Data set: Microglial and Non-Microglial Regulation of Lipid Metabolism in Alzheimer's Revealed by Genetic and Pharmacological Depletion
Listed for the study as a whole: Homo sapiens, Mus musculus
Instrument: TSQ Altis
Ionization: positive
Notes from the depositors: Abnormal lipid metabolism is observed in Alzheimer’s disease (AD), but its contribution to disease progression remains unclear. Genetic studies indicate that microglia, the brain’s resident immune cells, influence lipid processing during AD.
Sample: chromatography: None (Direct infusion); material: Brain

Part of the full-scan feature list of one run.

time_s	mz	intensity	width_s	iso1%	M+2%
322	823.2	2.2e5	15	-	-
322	801.1	2.1e5	10	-	-
322	758.0	2.0e5	10	-	-
322	717.8	2.0e5	9	-	-
322	896.1	1.8e5	7	-	-
322	895.3	1.6e5	10	-	-
322	953.1	1.4e5	7	-	-
322	978.3	1.4e5	20	-	-
323	612.0	2.6e5	35	-	-
323	603.7	2.5e5	18	-	-
323	654.8	2.5e5	7	-	-
323	646.2	2.5e5	22	-	-
323	698.9	1.8e5	13	-	-
323	826.0	1.6e5	10	-	-
323	985.0	1.6e5	6	-	-
323	936.7	2.1e5	5	-	-
323	872.2	2.0e5	18	-	-
323	731.9	1.9e5	10	-	-
323	926.7	1.8e5	20	-	-
323	986.5	1.8e5	41	-	-
323	981.3	1.3e5	6	-	-
324	890.8	2.6e5	7	-	-
324	988.5	1.4e5	13	-	-
325	687.7	2.6e5	23	-	-
325	632.9	2.5e5	14	-	-
325	891.7	2.4e5	13	-	-
325	691.7	2.3e5	25	-	-
325	729.3	2.3e5	10	-	-
325	890.0	1.8e5	10	-	-
326	608.5	2.6e5	8	-	-
326	688.2	2.5e5	79	-	-
326	715.0	2.3e5	29	-	-
326	690.1	1.9e5	14	-	-
326	906.2	1.7e5	13	-	-
327	601.0	2.6e5	6	-	-
327	961.8	2.3e5	17	-	-
327	718.3	2.2e5	6	-	-
327	855.9	1.6e5	5	-	-
327	645.3	2.6e5	12	-	-
327	894.7	2.4e5	32	-	-
